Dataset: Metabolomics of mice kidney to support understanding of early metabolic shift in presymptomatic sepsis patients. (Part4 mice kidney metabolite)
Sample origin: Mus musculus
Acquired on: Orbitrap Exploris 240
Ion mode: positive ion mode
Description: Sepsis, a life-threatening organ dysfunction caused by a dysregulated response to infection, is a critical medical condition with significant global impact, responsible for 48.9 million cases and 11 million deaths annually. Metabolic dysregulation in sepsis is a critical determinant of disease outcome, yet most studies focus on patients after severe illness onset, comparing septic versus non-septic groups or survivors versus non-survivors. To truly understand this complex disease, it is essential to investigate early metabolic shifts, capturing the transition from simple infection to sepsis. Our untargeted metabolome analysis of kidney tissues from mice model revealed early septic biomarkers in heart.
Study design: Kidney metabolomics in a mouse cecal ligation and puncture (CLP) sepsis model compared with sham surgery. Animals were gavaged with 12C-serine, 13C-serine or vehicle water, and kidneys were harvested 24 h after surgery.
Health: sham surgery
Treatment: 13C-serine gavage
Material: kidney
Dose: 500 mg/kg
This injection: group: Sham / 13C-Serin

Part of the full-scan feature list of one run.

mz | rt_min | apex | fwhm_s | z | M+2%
385.312 | 9.41 | 1.7e5 | 9 | - | -
405.285 | 9.42 | 7.8e5 | 5 | - | -
402.339 | 9.42 | 5.8e5 | 10 | - | -
344.226 | 9.42 | 3.7e5 | 8 | - | -
711.932 | 9.42 | 2.6e5 | 3 | - | -
741.458 | 9.42 | 2.2e5 | 8 | - | -
720.448 | 9.42 | 1.4e5 | 5 | - | -
85.101 | 9.42 | 1.3e5 | 3 | - | -
271.190 | 9.43 | 3.7e5 | 4 | - | -
719.445 | 9.43 | 3.6e5 | 5 | 2 | -
407.294 | 9.43 | 2.9e5 | 12 | - | -
288.217 | 9.43 | 2.1e5 | 3 | - | -
623.453 | 9.43 | 1.7e5 | 8 | - | -
285.279 | 9.43 | 1.3e5 | 5 | - | -
697.432 | 9.44 | 4.7e5 | 5 | 2 | -
401.342 | 9.44 | 1.7e5 | 6 | - | -
203.081 | 9.44 | 1.6e5 | 27 | - | -
115.039 | 9.44 | 1.4e5 | 12 | - | -
267.268 | 9.45 | 5.5e5 | 12 | - | -
416.354 | 9.45 | 3.0e5 | 10 | - | -
381.330 | 9.45 | 2.4e5 | 10 | - | -
364.227 | 9.45 | 2.4e5 | 5 | - | -
615.957 | 9.45 | 2.0e5 | 16 | - | -
371.327 | 9.46 | 1.2e6 | 4 | 1 | -
675.419 | 9.46 | 6.8e5 | 5 | 2 | -
393.309 | 9.46 | 2.0e5 | 3 | - | -
403.342 | 9.46 | 1.4e5 | 7 | - | -
209.190 | 9.46 | 1.4e5 | 16 | - | -
653.406 | 9.48 | 8.8e5 | 5 | 2 | -
631.393 | 9.49 | 1.0e6 | 8 | 2 | -
97.101 | 9.50 | 9.7e4 | 6 | - | -
615.456 | 9.51 | 2.5e5 | 17 | - | -
258.243 | 9.53 | 9.1e5 | 6 | 1 | -
616.462 | 9.53 | 3.3e5 | 3 | 1 | -
787.817 | 9.53 | 2.2e5 | 8 | - | -
601.441 | 9.53 | 1.6e5 | 8 | 2 | -
682.489 | 9.53 | 1.2e5 | 6 | - | -
503.823 | 9.53 | 9.9e4 | 7 | - | -
395.277 | 9.54 | 2.0e5 | 3 | - | -
355.285 | 9.54 | 1.2e5 | 4 | - | -
85.101 | 9.54 | 1.1e5 | 4 | - | -
107.070 | 9.55 | 1.0e6 | 5 | - | -
425.215 | 9.55 | 9.6e5 | 4 | 1 | -
329.160 | 9.55 | 8.5e5 | 4 | - | -
528.411 | 9.55 | 3.5e5 | 4 | - | -
269.209 | 9.55 | 3.0e5 | 4 | - | -
572.437 | 9.55 | 2.8e5 | 4 | - | -
264.253 | 9.55 | 2.6e5 | 3 | - | -
361.222 | 9.55 | 2.2e5 | 4 | - | -
297.242 | 9.55 | 1.1e5 | 21 | - | -
280.225 | 9.56 | 2.4e5 | 6 | - | -
787.924 | 9.56 | 1.7e5 | 4 | - | -
273.097 | 9.56 | 1.2e5 | 3 | - | -
680.426 | 9.57 | 9.0e5 | 4 | 1 | -
600.468 | 9.57 | 6.6e5 | 4 | 1 | -
484.384 | 9.57 | 4.4e5 | 3 | - | -
313.235 | 9.57 | 1.0e5 | 3 | - | -
396.332 | 9.58 | 6.2e5 | 3 | 1 | -
335.279 | 9.58 | 5.3e5 | 4 | - | -
440.358 | 9.58 | 5.2e5 | 4 | - | -
308.280 | 9.58 | 5.2e5 | 4 | - | -
352.306 | 9.58 | 4.7e5 | 4 | - | -
433.776 | 9.58 | 2.3e5 | 9 | 2 | -
408.253 | 9.58 | 1.6e5 | 7 | - | -
284.331 | 9.59 | 5.9e5 | 7 | 1 | -
579.928 | 9.59 | 9.9e4 | 8 | - | -
206.089 | 9.59 | 9.5e4 | 7 | - | -
936.569 | 9.60 | 4.1e5 | 9 | 1 | -
724.452 | 9.60 | 4.0e5 | 4 | 1 | -
644.495 | 9.60 | 2.2e5 | 5 | - | -
834.451 | 9.60 | 1.4e5 | 4 | - | -
892.543 | 9.61 | 7.7e5 | 9 | 1 | 18
330.337 | 9.61 | 5.9e5 | 4 | - | -
253.216 | 9.61 | 1.8e5 | 11 | - | -
280.263 | 9.61 | 1.3e5 | 5 | - | -
298.274 | 9.61 | 1.3e5 | 5 | - | -
195.138 | 9.61 | 1.1e5 | 7 | - | -
293.209 | 9.61 | 1.0e5 | 3 | - | -
455.288 | 9.62 | 8.9e5 | 10 | 2 | -
250.178 | 9.62 | 2.7e5 | 6 | - | -
341.173 | 9.62 | 2.6e5 | 4 | - | -
848.516 | 9.63 | 1.1e6 | 9 | 1 | 16
433.275 | 9.63 | 4.4e5 | 9 | - | -
593.442 | 9.63 | 2.5e5 | 21 | 2 | -
768.477 | 9.63 | 1.8e5 | 4 | - | -
320.243 | 9.65 | 2.2e5 | 6 | - | -
241.216 | 9.65 | 2.0e5 | 10 | - | -
452.280 | 9.65 | 1.7e5 | 9 | - | -
579.427 | 9.65 | 1.5e5 | 12 | - | -
422.311 | 9.66 | 1.1e6 | 5 | 1 | -
405.285 | 9.66 | 7.7e5 | 5 | 1 | -
375.290 | 9.66 | 3.8e5 | 4 | 2 | -
395.277 | 9.66 | 2.0e5 | 3 | - | -
387.274 | 9.66 | 2.0e5 | 5 | - | -
298.347 | 9.66 | 1.3e5 | 4 | - | -
221.117 | 9.66 | 9.2e4 | 5 | - | -
793.594 | 9.67 | 2.5e5 | 14 | - | -
227.164 | 9.67 | 2.0e5 | 8 | - | -
788.149 | 9.67 | 1.3e5 | 3 | - | -
443.241 | 9.67 | 1.3e5 | 4 | - | -
355.285 | 9.67 | 1.1e5 | 4 | - | -
535.336 | 9.67 | 9.1e4 | 32 | - | -
185.117 | 9.68 | 9.5e5 | 5 | 1 | -
231.159 | 9.68 | 7.4e5 | 5 | - | -
325.178 | 9.68 | 2.7e5 | 7 | - | -
397.305 | 9.68 | 2.4e5 | 4 | - | -
397.805 | 9.68 | 2.2e5 | 3 | - | -
139.112 | 9.68 | 2.1e5 | 6 | - | -
199.133 | 9.68 | 1.9e5 | 4 | - | -
121.101 | 9.68 | 1.3e5 | 10 | - | -
496.306 | 9.69 | 2.6e5 | 10 | 1 | -
301.216 | 9.69 | 1.6e5 | 3 | - | -
332.279 | 9.69 | 1.2e5 | 5 | - | -
672.411 | 9.70 | 1.0e6 | 9 | 1 | -
557.414 | 9.70 | 1.7e5 | 13 | - | -
175.090 | 9.70 | 9.0e4 | 7 | - | -
628.385 | 9.71 | 7.7e5 | 9 | 1 | -
310.208 | 9.71 | 3.5e5 | 7 | - | -
441.330 | 9.71 | 1.5e5 | 3 | - | -
319.267 | 9.71 | 9.8e4 | 5 | - | -
215.093 | 9.71 | 9.2e4 | 79 | - | -
584.359 | 9.73 | 6.3e5 | 9 | 1 | -
540.332 | 9.73 | 3.9e5 | 9 | 1 | -
394.330 | 9.73 | 2.5e5 | 3 | - | -
177.112 | 9.73 | 2.2e5 | 3 | - | -
71.049 | 9.73 | 1.2e5 | 3 | - | -
70.073 | 9.73 | 1.1e5 | 14 | - | -
557.915 | 9.73 | 1.1e5 | 7 | - | -
600.698 | 9.73 | 9.4e4 | 24 | - | -
318.264 | 9.74 | 5.4e5 | 7 | - | -
372.347 | 9.74 | 4.0e5 | 4 | - | -
449.318 | 9.74 | 2.1e5 | 4 | - | -
633.507 | 9.74 | 1.9e5 | 189 | - | -
444.362 | 9.75 | 4.7e5 | 4 | - | -
343.296 | 9.78 | 1.9e5 | 7 | - | -
535.401 | 9.78 | 1.2e5 | 11 | - | -
267.194 | 9.79 | 1.9e5 | 6 | - | -
406.121 | 9.80 | 2.2e5 | 4 | - | -
209.190 | 9.81 | 1.7e5 | 7 | - | -
244.227 | 9.81 | 1.1e5 | 10 | - | -
236.072 | 9.82 | 1.1e5 | 11 | - | -
339.214 | 9.84 | 1.1e5 | 4 | - | -
299.222 | 9.85 | 1.2e5 | 3 | - | -
240.232 | 9.85 | 1.0e5 | 4 | - | -
258.214 | 9.85 | 9.2e4 | 53 | - | -
214.217 | 9.86 | 2.4e5 | 4 | - | -
806.570 | 9.86 | 1.6e5 | 49 | - | -
383.141 | 9.86 | 1.5e5 | 3 | - | -
301.238 | 9.88 | 1.4e5 | 3 | - | -
571.931 | 9.88 | 1.3e5 | 22 | - | -
189.112 | 9.88 | 1.0e5 | 44 | - | -
343.332 | 9.91 | 7.2e5 | 4 | 1 | -
227.201 | 9.91 | 2.6e5 | 6 | - | -
87.077 | 9.92 | 2.5e5 | 92 | - | -
311.220 | 9.92 | 1.5e5 | 5 | - | -
289.237 | 9.92 | 1.5e5 | 5 | - | -
276.290 | 9.93 | 1.1e5 | 3 | - | -
233.190 | 9.93 | 9.2e4 | 11 | - | -
412.379 | 9.94 | 2.3e5 | 4 | - | -
614.448 | 9.94 | 1.3e5 | 3 | - | -
127.112 | 9.94 | 1.1e5 | 16 | - | -
285.242 | 9.95 | 3.0e5 | 9 | - | -
243.195 | 9.95 | 1.6e5 | 8 | - | -
356.353 | 9.95 | 1.2e5 | 3 | - | -
615.455 | 9.95 | 9.9e4 | 5 | - | -
568.341 | 9.96 | 2.5e5 | 4 | - | -
571.429 | 9.96 | 2.1e5 | 20 | - | -
329.211 | 9.96 | 1.7e5 | 4 | - | -
513.388 | 9.96 | 1.3e5 | 11 | - | -
570.421 | 9.97 | 1.3e5 | 4 | - | -
579.362 | 9.97 | 9.5e4 | 11 | - | -
463.131 | 9.99 | 1.2e6 | 4 | 1 | 28
371.101 | 9.99 | 4.1e5 | 4 | 1 | -
297.083 | 9.99 | 3.4e5 | 3 | - | -
480.158 | 9.99 | 3.4e5 | 4 | 1 | 25
445.120 | 9.99 | 3.1e5 | 4 | 1 | -
167.055 | 9.99 | 2.0e5 | 3 | - | -
526.395 | 9.99 | 1.7e5 | 3 | - | -
223.064 | 10.00 | 2.1e5 | 5 | - | -
482.369 | 10.00 | 1.3e5 | 3 | - | -
438.343 | 10.00 | 1.0e5 | 3 | - | -
358.241 | 10.01 | 1.3e5 | 5 | - | -
520.340 | 10.03 | 4.7e5 | 5 | - | -
544.341 | 10.03 | 2.2e5 | 4 | - | -
400.342 | 10.04 | 1.7e5 | 4 | - | -
367.251 | 10.04 | 1.7e5 | 3 | - | -
272.258 | 10.05 | 1.2e6 | 4 | 1 | -
353.230 | 10.05 | 3.5e5 | 9 | 1 | -
294.240 | 10.05 | 3.0e5 | 5 | - | -
549.416 | 10.07 | 2.1e5 | 19 | - | -
309.240 | 10.08 | 1.2e5 | 28 | - | -
360.363 | 10.14 | 1.7e5 | 5 | - | -
134.959 | 10.14 | 9.7e4 | 40 | - | -
250.214 | 10.15 | 1.7e5 | 4 | - | -
300.262 | 10.15 | 1.4e5 | 8 | - | -
228.232 | 10.16 | 9.6e5 | 4 | 1 | -
549.918 | 10.18 | 1.1e5 | 20 | - | -
299.258 | 10.19 | 6.9e5 | 11 | - | -
313.274 | 10.19 | 4.9e5 | 9 | 1 | -
281.247 | 10.19 | 1.6e5 | 64 | - | -
321.240 | 10.19 | 1.2e5 | 11 | - | -
87.082 | 10.24 | 4.4e5 | 3 | - | -
303.289 | 10.24 | 1.5e5 | 5 | - | -
320.316 | 10.24 | 1.4e5 | 3 | - | -
542.426 | 10.24 | 1.0e5 | 4 | - | -
261.242 | 10.26 | 5.0e5 | 5 | - | -
385.154 | 10.27 | 4.1e5 | 4 | 1 | -
440.869 | 10.27 | 9.7e4 | 15 | - | -
363.172 | 10.28 | 7.0e5 | 4 | 1 | -
394.214 | 10.28 | 1.5e5 | 4 | - | -
527.905 | 10.28 | 1.3e5 | 11 | - | -
326.269 | 10.28 | 1.2e5 | 8 | - | -
410.348 | 10.28 | 9.9e4 | 3 | - | -
283.263 | 10.29 | 4.2e5 | 122 | - | -
305.269 | 10.29 | 1.6e5 | 5 | - | -
311.295 | 10.29 | 1.5e5 | 9 | - | -
281.210 | 10.29 | 1.0e5 | 5 | - | -
322.295 | 10.29 | 9.7e4 | 3 | - | -
678.479 | 10.29 | 9.4e4 | 4 | - | -
135.080 | 10.29 | 9.4e4 | 4 | - | -
194.115 | 10.31 | 4.9e5 | 7 | - | -
325.235 | 10.31 | 2.7e5 | 5 | - | -
352.246 | 10.31 | 1.1e5 | 3 | - | -
527.403 | 10.32 | 1.9e5 | 18 | - | -
782.570 | 10.33 | 1.2e5 | 80 | - | -
345.257 | 10.33 | 1.0e5 | 3 | - | -
399.272 | 10.34 | 1.3e5 | 5 | - | -
99.044 | 10.34 | 9.6e4 | 85 | - | -
370.295 | 10.35 | 1.8e5 | 11 | - | -
127.112 | 10.38 | 9.9e4 | 51 | - | -
414.322 | 10.39 | 1.1e5 | 9 | - | -
543.842 | 10.40 | 9.1e4 | 29 | - | -
364.342 | 10.44 | 3.6e5 | 5 | - | -
471.236 | 10.44 | 3.4e5 | 5 | 1 | -
444.299 | 10.44 | 2.5e5 | 4 | - | -
449.255 | 10.44 | 2.1e5 | 5 | - | -
487.211 | 10.44 | 1.8e5 | 5 | - | -
347.316 | 10.44 | 1.3e5 | 4 | - | -
441.330 | 10.45 | 1.1e5 | 14 | - | -
206.089 | 10.46 | 9.4e4 | 146 | - | -
371.101 | 10.47 | 5.7e5 | 4 | 1 | 21
403.128 | 10.47 | 1.5e5 | 3 | - | -
776.573 | 10.48 | 1.2e5 | 9 | - | -
246.862 | 10.48 | 9.1e4 | 68 | - | -
732.547 | 10.50 | 2.3e5 | 6 | 1 | -
228.232 | 10.51 | 3.6e5 | 7 | - | -
688.521 | 10.52 | 3.5e5 | 5 | - | -
314.269 | 10.54 | 1.8e5 | 4 | - | -
644.495 | 10.56 | 4.4e5 | 6 | 1 | -
279.232 | 10.56 | 1.5e5 | 16 | - | -
488.325 | 10.57 | 5.9e5 | 5 | 1 | -
408.368 | 10.57 | 4.6e5 | 5 | 1 | -
493.281 | 10.57 | 2.4e5 | 4 | - | -
434.852 | 10.57 | 9.5e4 | 69 | - | -
531.237 | 10.57 | 9.0e4 | 4 | - | -
600.468 | 10.58 | 5.4e5 | 5 | 1 | -
515.263 | 10.58 | 2.3e5 | 5 | - | -
505.390 | 10.58 | 1.4e5 | 18 | - | -
477.301 | 10.59 | 1.0e5 | 39 | - | -
379.238 | 10.60 | 4.7e5 | 4 | - | -
250.086 | 10.60 | 2.5e5 | 5 | - | -
362.212 | 10.60 | 1.5e5 | 4 | - | -
556.442 | 10.61 | 5.8e5 | 6 | 1 | -
384.193 | 10.61 | 1.3e5 | 3 | - | -
512.416 | 10.62 | 6.3e5 | 6 | 1 | -
520.333 | 10.62 | 1.0e5 | 50 | - | -
188.128 | 10.63 | 2.7e5 | 5 | - | -
173.117 | 10.63 | 2.3e5 | 8 | - | -
189.112 | 10.63 | 1.3e5 | 11 | - | -
119.085 | 10.63 | 1.0e5 | 8 | - | -
285.242 | 10.64 | 1.1e6 | 5 | 1 | -
172.133 | 10.64 | 9.1e5 | 6 | 1 | -
194.115 | 10.64 | 7.3e5 | 6 | - | -
320.279 | 10.64 | 1.6e5 | 3 | - | -
535.335 | 10.64 | 1.3e5 | 34 | - | -
352.246 | 10.64 | 1.2e5 | 5 | - | -
468.390 | 10.66 | 4.7e5 | 6 | 1 | -
341.209 | 10.66 | 3.0e5 | 5 | - | -
211.206 | 10.66 | 1.1e5 | 4 | - | -
187.133 | 10.66 | 9.2e4 | 34 | - | -
749.464 | 10.67 | 1.3e5 | 5 | 2 | -
84.044 | 10.68 | 9.1e4 | 90 | - | -
727.451 | 10.69 | 1.9e5 | 7 | 2 | -
776.572 | 10.69 | 1.0e5 | 5 | - | -
452.395 | 10.70 | 5.5e5 | 5 | 1 | -
532.352 | 10.70 | 5.0e5 | 5 | 1 | -
559.289 | 10.70 | 1.1e5 | 3 | - | -
457.350 | 10.70 | 1.0e5 | 3 | - | -
689.525 | 10.71 | 1.4e5 | 17 | - | -
733.551 | 10.71 | 1.0e5 | 8 | - | -
705.438 | 10.72 | 3.0e5 | 6 | 2 | -
261.221 | 10.72 | 1.7e5 | 5 | - | -
401.338 | 10.73 | 1.5e5 | 5 | - | -
683.424 | 10.74 | 3.8e5 | 7 | 2 | -
483.377 | 10.74 | 1.3e5 | 20 | - | -
503.887 | 10.75 | 2.0e5 | 17 | 2 | -
804.489 | 10.75 | 1.3e5 | 11 | - | -
661.411 | 10.78 | 5.2e5 | 6 | 2 | -
557.445 | 10.80 | 1.9e5 | 6 | - | -
485.811 | 10.81 | 6.4e5 | 3 | - | -
639.398 | 10.81 | 5.9e5 | 6 | 2 | -
496.421 | 10.81 | 5.6e5 | 5 | 1 | -
503.822 | 10.81 | 4.1e5 | 3 | - | -
576.378 | 10.81 | 2.8e5 | 5 | - | -
87.084 | 10.81 | 2.3e5 | 22 | - | -
694.497 | 10.81 | 1.2e5 | 117 | - | -
521.773 | 10.81 | 1.2e5 | 4 | - | -
513.322 | 10.81 | 1.0e5 | 25 | - | -
617.385 | 10.83 | 7.3e5 | 6 | 2 | -
368.425 | 10.84 | 3.4e5 | 64 | - | -
358.308 | 10.87 | 1.2e5 | 9 | - | -
424.364 | 10.88 | 3.5e5 | 7 | - | -
485.356 | 10.88 | 1.3e5 | 4 | - | -
595.372 | 10.89 | 8.1e5 | 6 | 2 | -
336.326 | 10.89 | 3.1e5 | 12 | 1 | -
672.490 | 10.89 | 1.8e5 | 6 | - | -
463.342 | 10.90 | 1.5e5 | 5 | - | -
380.337 | 10.90 | 1.3e5 | 14 | - | -
294.920 | 10.91 | 9.0e5 | 3 | - | -
507.793 | 10.91 | 5.0e5 | 6 | - | -
149.961 | 10.91 | 1.0e5 | 55 | - | -
573.359 | 10.92 | 9.3e5 | 5 | 2 | -
540.447 | 10.92 | 3.5e5 | 5 | 1 | -
628.464 | 10.92 | 2.3e5 | 6 | 1 | -
620.404 | 10.92 | 1.8e5 | 5 | - | -
441.330 | 10.93 | 2.2e5 | 5 | - | -
420.319 | 10.94 | 1.1e5 | 192 | - | -
820.601 | 10.94 | 1.0e5 | 5 | - | -
702.537 | 10.94 | 9.6e4 | 7 | - | -
558.403 | 10.94 | 9.4e4 | 8 | - | -
551.346 | 10.95 | 9.3e5 | 6 | 2 | -
369.429 | 10.95 | 9.7e4 | 60 | - | -
399.359 | 10.96 | 5.2e5 | 5 | 1 | -
421.341 | 10.96 | 1.0e5 | 4 | - | -
529.332 | 10.98 | 7.5e5 | 6 | 2 | -
776.573 | 10.98 | 2.1e5 | 5 | 1 | -
536.390 | 10.98 | 1.3e5 | 9 | - | -
585.441 | 10.98 | 1.1e5 | 5 | - | -
397.304 | 10.98 | 9.7e4 | 5 | - | -
468.290 | 10.99 | 1.1e5 | 3 | - | -
732.547 | 11.01 | 3.2e5 | 5 | 1 | -
540.411 | 11.01 | 2.6e5 | 5 | 1 | -
584.472 | 11.01 | 1.8e5 | 6 | - | -
664.429 | 11.01 | 9.7e4 | 4 | - | -
365.303 | 11.01 | 9.6e4 | 41 | - | -
507.319 | 11.02 | 5.9e5 | 6 | 2 | -
688.521 | 11.03 | 5.6e5 | 5 | 1 | -
255.232 | 11.03 | 3.8e5 | 7 | - | -
470.351 | 11.03 | 1.2e5 | 6 | - | -
253.214 | 11.04 | 8.1e5 | 5 | 1 | -
237.221 | 11.04 | 1.6e5 | 6 | - | -
242.248 | 11.04 | 9.5e4 | 4 | - | -
485.306 | 11.05 | 3.5e5 | 6 | - | -
952.578 | 11.05 | 2.1e5 | 6 | 1 | -
149.961 | 11.05 | 9.3e4 | 3 | - | -
644.495 | 11.06 | 7.2e5 | 5 | 1 | -
496.385 | 11.06 | 2.3e5 | 6 | - | -
716.516 | 11.06 | 1.2e5 | 17 | - | -
708.457 | 11.06 | 1.1e5 | 5 | - | -
600.468 | 11.08 | 9.5e5 | 5 | 1 | 8
286.274 | 11.08 | 1.1e5 | 8 | - | -
908.552 | 11.10 | 3.1e5 | 5 | 1 | -
71.086 | 11.10 | 2.5e5 | 16 | - | -
463.293 | 11.10 | 1.2e5 | 5 | 2 | -
452.358 | 11.10 | 1.2e5 | 5 | - | -
167.034 | 11.10 | 9.1e4 | 10 | - | -
413.266 | 11.11 | 1.0e6 | 12 | 1 | -
429.240 | 11.11 | 1.9e5 | 10 | - | -
422.327 | 11.11 | 1.1e5 | 10 | - | -
150.027 | 11.11 | 1.0e5 | 206 | - | -
556.442 | 11.12 | 1.2e6 | 5 | 1 | -
701.409 | 11.12 | 1.2e5 | 161 | - | -
864.526 | 11.13 | 3.6e5 | 6 | 1 | -
312.363 | 11.13 | 1.9e5 | 9 | - | -
358.368 | 11.13 | 1.6e5 | 5 | - | -
512.416 | 11.15 | 1.1e6 | 5 | 1 | 6
246.863 | 11.15 | 9.1e4 | 34 | - | -
820.500 | 11.17 | 4.1e5 | 7 | 1 | -
292.285 | 11.18 | 3.1e5 | 5 | - | -
512.316 | 11.18 | 9.8e4 | 5 | - | -
637.305 | 11.19 | 2.8e5 | 6 | 1 | -
584.437 | 11.19 | 2.6e5 | 5 | 1 | -
297.241 | 11.19 | 2.2e5 | 5 | - | -
513.322 | 11.19 | 1.1e5 | 39 | - | -
659.288 | 11.20 | 3.1e5 | 6 | - | -
407.337 | 11.20 | 1.2e5 | 5 | - | -
675.262 | 11.20 | 1.2e5 | 5 | - | -
389.306 | 11.20 | 1.1e5 | 5 | - | -
380.337 | 11.22 | 9.1e5 | 5 | 1 | -
363.311 | 11.22 | 6.1e5 | 5 | 1 | -
776.474 | 11.22 | 4.0e5 | 6 | 1 | -
319.284 | 11.23 | 9.7e5 | 5 | 1 | -
336.311 | 11.23 | 6.3e5 | 5 | 1 | -
540.411 | 11.23 | 2.6e5 | 6 | 1 | -
732.448 | 11.25 | 3.7e5 | 7 | 1 | -
631.393 | 11.26 | 9.5e4 | 14 | - | -
269.248 | 11.27 | 2.8e5 | 7 | - | -
309.240 | 11.27 | 1.3e5 | 5 | - | -
556.342 | 11.28 | 1.4e5 | 5 | - | -
688.421 | 11.30 | 2.9e5 | 6 | 1 | -
